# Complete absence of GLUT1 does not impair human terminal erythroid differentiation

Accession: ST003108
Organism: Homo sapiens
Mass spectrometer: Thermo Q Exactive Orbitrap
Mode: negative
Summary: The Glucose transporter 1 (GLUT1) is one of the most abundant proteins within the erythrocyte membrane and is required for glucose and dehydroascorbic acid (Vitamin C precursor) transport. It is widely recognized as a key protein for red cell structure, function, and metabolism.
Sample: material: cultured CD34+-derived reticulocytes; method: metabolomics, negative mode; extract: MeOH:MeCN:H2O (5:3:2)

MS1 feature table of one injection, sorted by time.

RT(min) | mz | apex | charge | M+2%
1.02 | 190.0362 | 2.5e3 | - | -
1.02 | 416.8417 | 2.0e3 | - | -
1.02 | 72.9915 | 1.8e3 | - | -
1.02 | 208.9259 | 1.6e3 | - | -
1.03 | 204.9126 | 1.4e4 | - | -
1.03 | 262.8718 | 6.5e3 | - | -
1.03 | 432.8155 | 2.7e3 | - | -
1.03 | 310.9349 | 2.3e3 | - | -
1.03 | 322.8720 | 1.5e3 | - | -
1.04 | 370.8778 | 4.5e3 | - | -
1.04 | 296.9515 | 2.3e3 | - | -
1.04 | 124.0390 | 2.3e3 | - | -
1.04 | 108.0440 | 2.1e3 | - | -
1.04 | 154.9352 | 1.9e3 | - | -
1.04 | 729.1788 | 1.8e3 | - | -
1.05 | 160.9483 | 4.8e3 | - | -
1.05 | 240.9813 | 4.5e3 | - | -
1.05 | 184.9492 | 3.9e3 | - | -
1.05 | 191.0189 | 3.9e3 | - | -
1.05 | 171.0265 | 3.6e3 | - | -
1.05 | 198.0400 | 3.3e3 | - | -
1.05 | 276.8536 | 2.6e3 | - | -
1.05 | 252.9253 | 2.5e3 | - | -
1.05 | 286.9738 | 2.4e3 | - | -
1.05 | 320.0623 | 1.9e3 | - | -
1.05 | 112.0390 | 1.7e3 | - | -
1.05 | 284.2677 | 1.5e3 | - | -
1.06 | 216.8628 | 1.4e3 | - | -
1.06 | 228.0299 | 1.4e3 | - | -
1.07 | 132.9450 | 6.0e3 | - | -
1.07 | 192.9639 | 1.5e3 | - | -
1.07 | 342.8253 | 2.7e3 | - | -
1.07 | 244.9630 | 2.4e3 | - | -
1.07 | 268.9244 | 2.2e3 | - | -
1.07 | 216.9280 | 1.7e3 | - | -
1.07 | 232.9441 | 1.7e3 | - | -
1.08 | 162.9669 | 1.5e4 | - | -
1.08 | 232.0588 | 4.1e3 | - | -
1.08 | 214.9481 | 3.9e3 | - | -
1.08 | 164.9772 | 1.9e3 | - | -
1.08 | 146.0447 | 1.7e3 | - | -
1.08 | 206.9670 | 1.7e3 | - | -
1.08 | 294.9042 | 1.5e3 | - | -
1.10 | 138.9402 | 3.7e3 | - | -
1.10 | 384.8102 | 2.6e3 | - | -
1.10 | 147.0268 | 1.8e3 | - | -
1.11 | 310.8777 | 5.5e3 | - | -
1.11 | 326.9090 | 5.1e3 | - | -
1.11 | 188.9384 | 5.0e3 | - | -
1.11 | 180.8586 | 1.5e3 | - | -
1.12 | 122.9662 | 5.0e3 | - | -
1.12 | 132.9450 | 4.7e3 | - | -
1.12 | 236.9181 | 3.3e3 | - | -
1.12 | 72.9681 | 3.2e3 | - | -
1.12 | 214.9390 | 2.9e3 | - | -
1.12 | 304.8616 | 2.4e3 | - | -
1.12 | 198.9703 | 2.1e3 | - | -
1.12 | 91.0283 | 1.9e3 | - | -
1.12 | 147.0188 | 1.9e3 | - | -
1.12 | 358.8569 | 1.5e3 | - | -
1.12 | 162.9590 | 1.8e4 | - | -
1.12 | 178.9330 | 1.2e4 | - | -
1.12 | 159.8928 | 8.9e3 | - | -
1.12 | 156.8937 | 8.4e3 | - | -
1.12 | 286.9164 | 6.8e3 | - | -
1.12 | 302.8903 | 5.2e3 | - | -
1.12 | 326.8515 | 4.9e3 | - | -
1.12 | 242.9433 | 3.6e3 | - | -
1.12 | 200.9232 | 3.5e3 | - | -
1.12 | 368.8362 | 3.2e3 | - | -
1.12 | 172.9280 | 2.8e3 | - | -
1.12 | 260.8487 | 2.5e3 | - | -
1.12 | 174.9461 | 2.5e3 | - | -
1.12 | 302.9475 | 2.4e3 | - | -
1.13 | 244.9055 | 1.4e4 | - | -
1.13 | 220.9441 | 1.2e4 | - | -
1.13 | 118.9254 | 5.1e3 | - | -
1.13 | 262.9550 | 4.9e3 | - | -
1.13 | 118.9294 | 4.0e3 | - | -
1.13 | 165.0740 | 3.7e3 | - | -
1.13 | 90.9343 | 3.1e3 | - | -
1.13 | 334.8965 | 2.7e3 | - | -
1.13 | 183.1018 | 2.1e3 | - | -
1.13 | 242.9794 | 2.1e3 | - | -
1.13 | 246.0746 | 2.0e3 | - | -
1.13 | 300.1817 | 1.9e3 | - | -
1.13 | 340.9453 | 1.5e3 | - | -
1.14 | 132.9805 | 7.9e3 | - | -
1.14 | 342.8829 | 3.8e3 | - | -
1.14 | 366.8440 | 3.3e3 | - | -
1.14 | 180.9511 | 3.2e3 | - | -
1.14 | 74.9918 | 2.7e3 | - | -
1.14 | 240.9457 | 2.3e3 | - | -
1.14 | 597.0993 | 2.3e3 | - | -
1.14 | 125.0230 | 2.1e3 | - | -
1.14 | 222.0298 | 2.0e3 | - | -
1.14 | 236.8925 | 1.9e3 | - | -
1.14 | 127.0751 | 1.8e3 | - | -
1.15 | 134.9717 | 7.3e3 | - | -
1.15 | 156.9539 | 2.8e3 | - | -
1.15 | 204.0635 | 2.1e3 | - | -
1.15 | 222.8849 | 1.9e3 | - | -
1.15 | 162.9551 | 1.3e3 | - | -
1.16 | 198.9652 | 2.0e3 | - | -
1.17 | 252.9254 | 2.4e3 | - | -
1.18 | 164.0706 | 3.1e4 | - | -
1.18 | 596.1010 | 2.8e3 | - | -
1.18 | 200.9539 | 2.8e3 | - | -
1.18 | 154.8833 | 2.1e3 | - | -
1.19 | 146.9600 | 3.1e4 | - | -
1.19 | 114.9326 | 1.4e4 | - | -
1.19 | 132.9805 | 8.1e3 | - | -
1.19 | 213.1490 | 2.0e3 | - | -
1.19 | 95.9842 | 2.0e3 | - | -
1.20 | 204.9699 | 1.2e4 | - | -
1.20 | 182.9878 | 2.2e3 | - | -
1.20 | 238.9005 | 2.2e3 | - | -
1.20 | 300.8412 | 1.3e3 | - | -
1.20 | 156.9241 | 1.3e3 | - | -
1.21 | 228.9314 | 7.6e3 | - | -
1.21 | 294.9359 | 1.8e3 | - | -
1.21 | 254.8746 | 1.6e3 | - | -
1.22 | 307.1123 | 3.9e3 | - | -
1.22 | 74.9917 | 3.0e3 | - | -
1.22 | 125.0230 | 1.8e3 | - | -
1.22 | 334.8964 | 1.7e3 | - | -
1.22 | 216.9280 | 1.5e3 | - | -
1.22 | 294.8769 | 1.3e3 | - | -
1.23 | 160.8916 | 9.9e3 | - | -
1.23 | 164.8944 | 5.7e3 | - | -
1.23 | 132.9450 | 4.3e3 | - | -
1.23 | 268.9242 | 2.2e3 | - | -
1.23 | 91.0281 | 1.8e3 | - | -
1.23 | 141.0697 | 1.3e3 | - | -
1.24 | 118.9252 | 4.0e3 | - | -
1.24 | 184.9372 | 2.1e3 | - | -
1.24 | 222.9551 | 1.8e3 | - | -
1.24 | 280.8996 | 1.6e3 | - | -
1.24 | 101.0593 | 1.6e4 | - | -
1.24 | 228.2045 | 2.0e3 | - | -
1.24 | 145.0313 | 1.3e3 | - | -
1.25 | 342.8255 | 2.0e3 | - | -
1.25 | 164.9771 | 1.7e3 | - | -
1.25 | 130.0497 | 1.7e3 | - | -
1.25 | 173.9565 | 1.5e3 | - | -
1.27 | 192.9574 | 2.7e3 | - | -
1.27 | 202.0254 | 2.3e3 | - | -
1.27 | 522.0827 | 1.5e3 | - | -
1.27 | 143.9143 | 1.4e3 | - | -
1.28 | 197.0036 | 1.9e3 | - | -
1.28 | 254.9262 | 1.4e3 | - | -
1.29 | 310.9350 | 1.8e3 | - | -
1.29 | 228.0298 | 1.7e3 | - | -
1.29 | 216.8532 | 1.6e3 | - | -
1.29 | 97.0392 | 1.5e3 | - | -
1.30 | 132.9221 | 4.2e3 | - | -
1.30 | 92.0239 | 2.9e3 | - | -
1.30 | 125.0343 | 2.6e3 | - | -
1.30 | 236.8871 | 2.3e3 | - | -
1.30 | 149.0596 | 2.0e3 | - | -
1.30 | 98.9704 | 1.8e3 | - | -
1.30 | 227.0019 | 1.7e3 | - | -
1.30 | 324.8899 | 1.6e3 | - | -
1.30 | 261.0255 | 1.5e3 | - | -
1.30 | 114.9326 | 1.4e4 | - | -
1.30 | 118.9649 | 1.2e4 | - | -
1.30 | 132.9805 | 9.8e3 | - | -
1.30 | 161.8930 | 6.0e3 | - | -
1.30 | 132.9451 | 3.1e3 | - | -
1.30 | 220.9131 | 2.8e3 | - | -
1.30 | 96.9748 | 2.6e3 | - | -
1.30 | 118.9298 | 2.6e3 | - | -
1.30 | 113.0342 | 2.5e3 | - | -
1.30 | 93.0331 | 2.3e3 | - | -
1.30 | 115.0022 | 2.2e3 | - | -
1.30 | 115.0499 | 2.0e3 | - | -
1.30 | 131.0812 | 2.0e3 | - | -
1.30 | 91.0285 | 1.9e3 | - | -
1.30 | 153.0909 | 1.8e3 | - | -
1.30 | 88.0024 | 1.7e3 | - | -
1.30 | 111.0436 | 1.7e3 | - | -
1.30 | 158.9379 | 1.6e3 | - | -
1.30 | 144.0654 | 1.4e3 | - | -
1.30 | 320.0622 | 1.3e3 | - | -
1.30 | 747.1350 | 1.3e3 | - | -
1.30 | 293.1760 | 1.3e3 | - | -
1.31 | 145.0494 | 2.3e3 | - | -
1.31 | 196.8684 | 2.2e3 | - | -
1.31 | 276.8534 | 1.7e3 | - | -
1.31 | 102.9320 | 1.7e3 | - | -
1.31 | 173.9972 | 1.4e3 | - | -
1.32 | 195.9050 | 5.3e3 | - | -
1.32 | 85.0028 | 2.3e3 | - | -
1.32 | 242.8726 | 2.0e3 | - | -
1.32 | 296.9515 | 1.7e3 | - | -
1.32 | 114.0546 | 1.6e3 | - | -
1.32 | 236.8925 | 1.5e3 | - | -
1.32 | 109.0280 | 1.4e3 | - | -
1.32 | 206.9487 | 1.3e3 | - | -
1.33 | 176.9350 | 2.5e3 | - | -
1.34 | 158.8920 | 5.1e3 | - | -
1.34 | 154.8833 | 2.0e3 | - | -
1.34 | 186.9381 | 1.7e3 | - | -
1.34 | 222.8848 | 1.7e3 | - | -
1.34 | 581.1405 | 1.6e3 | - | -
1.34 | 432.8157 | 1.6e3 | - | -
1.35 | 162.8924 | 1.3e4 | - | -
1.35 | 238.8697 | 3.1e3 | - | -
1.35 | 294.9040 | 1.8e3 | - | -
1.35 | 97.0280 | 1.3e3 | - | -
1.36 | 138.0265 | 2.6e3 | - | -
1.36 | 239.8710 | 2.2e3 | - | -
1.36 | 196.9350 | 1.6e3 | - | -
1.36 | 134.0234 | 1.4e3 | - | -
1.36 | 91.0205 | 1.0e4 | - | -
1.36 | 186.1127 | 2.1e3 | - | -
1.36 | 168.9098 | 2.0e3 | - | -
1.36 | 194.9234 | 1.8e3 | - | -
1.36 | 212.9784 | 1.5e3 | - | -
1.36 | 449.0438 | 1.3e3 | - | -
1.37 | 212.9861 | 2.2e3 | - | -
1.38 | 118.9312 | 1.8e3 | - | -
1.38 | 240.9457 | 1.8e3 | - | -
1.38 | 218.0058 | 1.5e3 | - | -
1.39 | 137.0231 | 2.7e4 | - | -
1.39 | 178.9020 | 3.7e3 | - | -
1.39 | 266.9411 | 2.0e3 | - | -
1.39 | 153.0910 | 1.6e3 | - | -
1.39 | 172.0223 | 1.5e3 | - | -
1.40 | 134.9718 | 9.0e3 | - | -
1.40 | 120.8953 | 1.9e3 | - | -
1.41 | 180.9572 | 2.3e3 | - | -
1.41 | 174.9461 | 2.0e3 | - | -
1.42 | 234.8719 | 2.7e3 | - | -
1.42 | 344.8529 | 1.7e3 | - | -
1.42 | 236.8612 | 1.4e3 | - | -
1.43 | 96.9760 | 2.0e3 | - | -
1.43 | 135.9197 | 1.6e3 | - | -
1.43 | 172.1414 | 1.4e3 | - | -
1.44 | 246.8977 | 1.9e3 | - | -
1.44 | 216.8532 | 1.7e3 | - | -
1.44 | 196.8946 | 1.3e3 | - | -
1.45 | 238.9538 | 2.4e3 | - | -
1.45 | 244.9631 | 2.2e3 | - | -
1.45 | 192.9106 | 2.0e3 | - | -
1.45 | 178.9778 | 1.7e3 | - | -
1.45 | 198.8964 | 1.6e3 | - | -
1.45 | 204.9653 | 1.3e3 | - | -
1.46 | 118.9253 | 5.8e3 | - | -
1.46 | 683.1724 | 2.1e3 | - | -
1.46 | 449.0433 | 1.9e3 | - | -
1.46 | 445.0849 | 1.7e3 | - | -
1.46 | 113.9248 | 1.5e3 | - | -
1.46 | 132.0289 | 1.4e3 | - | -
1.47 | 302.8902 | 2.1e3 | - | -
1.47 | 200.9686 | 1.8e3 | - | -
1.47 | 304.9643 | 1.7e3 | - | -
1.47 | 150.8884 | 1.0e4 | - | -
1.47 | 210.9210 | 3.3e3 | - | -
1.47 | 156.9420 | 2.7e3 | - | -
1.47 | 137.0343 | 2.6e3 | - | -
1.47 | 164.9771 | 1.8e3 | - | -
1.47 | 236.8700 | 1.7e3 | - | -
1.47 | 131.0812 | 1.6e3 | - | -
1.47 | 191.1068 | 1.4e3 | - | -
1.48 | 132.9805 | 1.1e4 | - | -
1.48 | 90.9698 | 1.0e4 | - | -
1.48 | 74.9922 | 4.3e3 | - | -
1.48 | 231.0215 | 1.7e3 | - | -
1.48 | 178.9649 | 1.4e3 | - | -
1.48 | 198.9652 | 1.4e3 | - | -
1.48 | 177.8589 | 1.4e3 | - | -
1.49 | 168.9098 | 2.5e3 | - | -
1.49 | 222.9147 | 2.4e3 | - | -
1.49 | 192.0658 | 2.4e3 | - | -
1.49 | 198.9533 | 1.7e3 | - | -
1.49 | 236.8925 | 1.4e3 | - | -
1.50 | 78.9173 | 4.4e3 | - | -
1.50 | 270.9424 | 4.3e3 | - | -
1.50 | 80.9153 | 4.1e3 | - | -
1.50 | 236.9181 | 1.7e3 | - | -
1.50 | 145.0315 | 1.4e3 | - | -
1.50 | 174.8599 | 1.4e3 | - | -
1.51 | 180.9652 | 2.7e3 | - | -
1.51 | 199.0968 | 1.6e3 | - | -
1.51 | 256.9120 | 1.5e3 | - | -
1.52 | 208.0609 | 4.2e3 | - | -
1.52 | 172.8850 | 2.5e3 | - | -
1.52 | 114.0546 | 2.2e3 | - | -
1.52 | 186.9528 | 2.1e3 | - | -
1.52 | 156.9975 | 2.0e3 | - | -
1.52 | 280.9570 | 1.9e3 | - | -
1.52 | 244.8745 | 1.8e3 | - | -
1.52 | 186.8761 | 1.6e3 | - | -
1.52 | 640.1287 | 1.6e3 | - | -
1.52 | 241.0625 | 1.6e3 | - | -
1.52 | 118.9406 | 1.3e3 | - | -
1.53 | 137.8906 | 5.6e3 | - | -
1.53 | 237.8708 | 3.2e3 | - | -
1.53 | 201.1125 | 2.3e3 | - | -
1.53 | 140.9643 | 1.7e3 | - | -
1.53 | 302.8643 | 1.7e3 | - | -
1.53 | 196.8683 | 1.5e3 | - | -
1.53 | 803.1058 | 1.3e3 | - | -
1.54 | 261.0254 | 2.0e3 | - | -
1.54 | 171.0116 | 1.8e3 | - | -
1.54 | 152.9148 | 1.4e3 | - | -
1.54 | 130.0577 | 1.3e3 | - | -
1.55 | 196.9350 | 2.2e3 | - | -
1.55 | 522.0834 | 1.9e3 | - | -
1.55 | 346.0559 | 1.8e3 | - | -
1.55 | 173.9565 | 1.7e3 | - | -
1.55 | 166.0499 | 1.4e3 | - | -
1.56 | 118.8983 | 4.5e3 | - | -
1.56 | 152.8855 | 2.8e3 | - | -
1.56 | 172.0223 | 1.8e3 | - | -
1.56 | 192.9106 | 1.6e3 | - | -
1.57 | 132.9805 | 1.0e4 | - | -
1.57 | 74.9922 | 5.4e3 | - | -
1.57 | 120.8954 | 1.8e3 | - | -
1.57 | 671.0997 | 1.8e3 | - | -
1.58 | 136.8903 | 4.1e4 | - | -
1.58 | 84.9891 | 3.0e4 | - | -
1.58 | 135.8935 | 1.5e4 | - | -
1.58 | 118.9649 | 1.3e4 | - | -
1.58 | 117.0029 | 8.8e3 | - | -
1.58 | 132.8989 | 7.4e3 | - | -
1.58 | 238.0945 | 4.1e3 | - | -
1.58 | 236.9919 | 3.8e3 | - | -
1.58 | 141.0697 | 1.8e3 | - | -
1.58 | 208.0972 | 1.4e3 | - | -
1.58 | 176.9789 | 1.3e3 | - | -
1.59 | 150.9463 | 4.4e3 | - | -
1.59 | 125.0343 | 2.5e3 | - | -
1.59 | 96.9206 | 2.5e3 | - | -
1.59 | 218.0059 | 2.4e3 | - | -
1.59 | 211.0395 | 2.0e3 | - | -
1.59 | 305.0789 | 2.0e3 | - | -
1.59 | 222.9025 | 1.8e3 | - | -
1.59 | 118.9312 | 1.8e3 | - | -
1.59 | 111.0437 | 1.5e3 | - | -
1.59 | 212.9163 | 1.3e3 | - | -
1.59 | 108.9360 | 2.6e3 | - | -
1.59 | 113.0342 | 2.2e3 | - | -
1.59 | 683.1727 | 2.2e3 | - | -
1.59 | 91.0285 | 2.0e3 | - | -
1.59 | 286.9740 | 1.9e3 | - | -
1.59 | 127.0499 | 1.9e3 | - | -
1.59 | 156.9539 | 1.7e3 | - | -
1.59 | 98.9704 | 1.7e3 | - | -
1.59 | 196.9427 | 1.6e3 | - | -
1.59 | 125.0958 | 1.6e3 | - | -
1.59 | 113.9248 | 1.3e3 | - | -
1.59 | 90.0082 | 1.3e3 | - | -
1.60 | 194.9809 | 2.2e3 | - | -
1.60 | 274.9166 | 2.2e3 | - | -
1.60 | 143.0338 | 2.1e3 | - | -
1.60 | 119.0336 | 1.7e3 | - | -
1.60 | 197.0035 | 1.5e3 | - | -
1.61 | 132.9804 | 9.3e3 | - | -
1.61 | 167.0367 | 5.3e3 | - | -
1.61 | 152.9700 | 2.4e3 | - | -
1.61 | 161.0114 | 2.3e3 | - | -
1.61 | 200.1730 | 2.0e3 | - | -
1.61 | 667.1417 | 1.7e3 | - | -
1.62 | 148.9379 | 2.5e3 | - | -
1.62 | 108.9004 | 2.2e3 | - | -
1.62 | 104.9842 | 1.9e3 | - | -
1.63 | 293.1758 | 1.3e3 | - | -
1.64 | 144.9981 | 3.0e4 | - | -
1.64 | 201.0248 | 2.9e4 | - | -
1.64 | 102.9872 | 8.8e3 | - | -
1.64 | 746.1384 | 3.4e3 | 1 | -
1.64 | 155.0006 | 2.8e3 | - | -
1.64 | 141.0180 | 2.6e3 | - | -
1.64 | 72.9915 | 2.6e3 | - | -
1.64 | 96.0076 | 2.3e3 | - | -
1.64 | 108.9224 | 2.3e3 | - | -
1.64 | 286.9372 | 2.0e3 | - | -
1.64 | 128.0088 | 1.3e3 | - | -
1.65 | 160.9756 | 3.3e4 | - | -
1.65 | 217.0025 | 2.6e4 | - | -
1.65 | 159.0138 | 1.3e4 | - | -
1.65 | 222.9762 | 9.2e3 | - | -
1.65 | 189.0066 | 7.8e3 | - | -
1.65 | 236.9709 | 7.4e3 | - | -
1.65 | 203.0224 | 5.0e3 | - | -
1.65 | 228.9639 | 4.6e3 | - | -
1.65 | 92.0239 | 2.7e3 | - | -
1.65 | 198.9703 | 2.5e3 | - | -
1.65 | 260.9416 | 2.3e3 | - | -
1.65 | 242.9795 | 2.0e3 | - | -
1.65 | 449.0432 | 1.8e3 | - | -
1.65 | 220.9648 | 1.5e3 | - | -
1.65 | 146.9600 | 3.9e4 | - | -
1.65 | 68.0126 | 6.6e3 | - | -
1.65 | 209.0036 | 1.6e3 | - | -
1.66 | 115.0750 | 2.1e4 | - | -
1.66 | 132.9803 | 8.8e3 | - | -
1.66 | 130.0860 | 4.5e3 | - | -
